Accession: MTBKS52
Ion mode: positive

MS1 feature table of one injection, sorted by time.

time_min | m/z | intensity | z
12.29 | 101.007 | 8.1e0 | -
12.30 | 241.888 | 2.1e1 | -
12.30 | 130.002 | 8.1e0 | -
12.30 | 137.965 | 1.2e1 | -
12.30 | 138.983 | 8.1e0 | -
12.31 | 112.519 | 2.0e1 | -
12.31 | 157.997 | 1.9e1 | -
12.31 | 100.013 | 1.4e1 | -
12.32 | 144.981 | 1.2e1 | -
12.32 | 313.903 | 9.1e0 | -
12.34 | 128.953 | 2.6e1 | -
12.34 | 140.956 | 1.2e1 | -
12.35 | 186.962 | 3.5e1 | -
12.36 | 223.989 | 8.7e0 | -
12.37 | 111.982 | 9.9e0 | -
12.38 | 143.958 | 3.8e1 | -
12.39 | 158.003 | 1.7e1 | -
12.40 | 110.020 | 2.9e1 | -
12.40 | 241.884 | 2.2e1 | -
12.40 | 100.009 | 1.6e1 | -
12.40 | 600.450 | 7.6e0 | -
12.41 | 101.010 | 7.0e0 | -
12.42 | 101.507 | 8.1e0 | -
12.43 | 335.264 | 4.9e1 | -
12.43 | 113.965 | 3.8e1 | -
12.43 | 113.016 | 2.1e1 | -
12.44 | 141.960 | 5.1e1 | -
12.45 | 100.509 | 4.6e1 | -
12.46 | 115.963 | 2.5e1 | -
12.47 | 130.969 | 1.8e1 | -
12.47 | 114.015 | 1.1e1 | -
12.47 | 182.968 | 3.3e1 | -
12.47 | 128.948 | 1.9e1 | -
12.48 | 153.973 | 8.1e0 | -
12.53 | 142.993 | 1.5e1 | -
12.54 | 145.956 | 1.6e1 | -
12.55 | 100.011 | 1.7e1 | -
12.55 | 101.071 | 1.6e1 | -
12.57 | 556.440 | 1.6e1 | -
12.58 | 143.959 | 3.8e1 | -
12.58 | 140.997 | 2.3e1 | -
12.59 | 110.521 | 7.2e0 | -
12.60 | 115.966 | 3.2e1 | -
12.60 | 165.990 | 1.6e1 | -
12.61 | 112.518 | 3.0e1 | -
12.61 | 301.144 | 1.5e1 | -
12.62 | 149.021 | 5.7e1 | -
12.62 | 102.509 | 9.1e0 | -
12.63 | 184.987 | 4.4e1 | -
12.63 | 140.994 | 3.8e1 | -
12.65 | 139.988 | 6.0e1 | -
12.66 | 130.969 | 1.3e1 | -
12.66 | 108.964 | 7.1e0 | -
12.68 | 186.964 | 2.9e1 | -
12.68 | 156.990 | 1.8e1 | -
12.69 | 468.391 | 2.6e1 | -
12.70 | 473.339 | 2.4e1 | -
12.70 | 468.381 | 1.7e1 | -
12.70 | 101.073 | 1.2e1 | -
12.71 | 169.975 | 7.1e0 | -
12.72 | 241.885 | 2.0e1 | 1
12.72 | 114.017 | 1.2e1 | -
12.74 | 165.987 | 1.5e1 | -
12.74 | 145.950 | 1.5e1 | -
12.74 | 452.375 | 1.1e1 | -
12.75 | 512.407 | 1.1e1 | -
12.75 | 159.963 | 9.1e0 | -
12.75 | 101.007 | 7.1e0 | -
12.76 | 111.520 | 4.6e1 | -
12.76 | 113.966 | 3.4e1 | 1
12.76 | 137.966 | 1.7e1 | -
12.77 | 474.353 | 7.1e0 | -
12.79 | 145.958 | 1.8e1 | -
12.79 | 496.415 | 1.0e1 | -
12.79 | 100.012 | 1.0e1 | -
12.80 | 184.984 | 5.1e1 | -
12.80 | 141.960 | 3.8e1 | -
12.82 | 429.316 | 3.8e1 | -
12.82 | 113.963 | 3.5e1 | -
12.82 | 140.995 | 3.4e1 | -
12.82 | 407.338 | 1.7e1 | -
12.83 | 142.989 | 1.8e1 | -
12.83 | 101.069 | 1.4e1 | -
12.83 | 101.507 | 9.1e0 | -
12.85 | 130.009 | 9.5e0 | -
12.86 | 184.989 | 4.4e1 | -
12.86 | 245.879 | 1.5e1 | -
12.87 | 143.960 | 4.8e1 | -
12.87 | 429.323 | 3.0e1 | -
12.87 | 512.412 | 1.4e1 | -
12.87 | 114.016 | 1.0e1 | -
12.88 | 117.959 | 1.8e1 | -
12.88 | 421.277 | 1.4e1 | -
12.89 | 489.258 | 1.9e1 | -
12.90 | 115.966 | 3.3e1 | -
12.90 | 140.997 | 3.0e1 | -
12.90 | 385.290 | 2.8e1 | -
12.91 | 438.368 | 1.1e1 | -
12.91 | 125.967 | 1.1e1 | -
12.92 | 243.885 | 2.4e1 | -
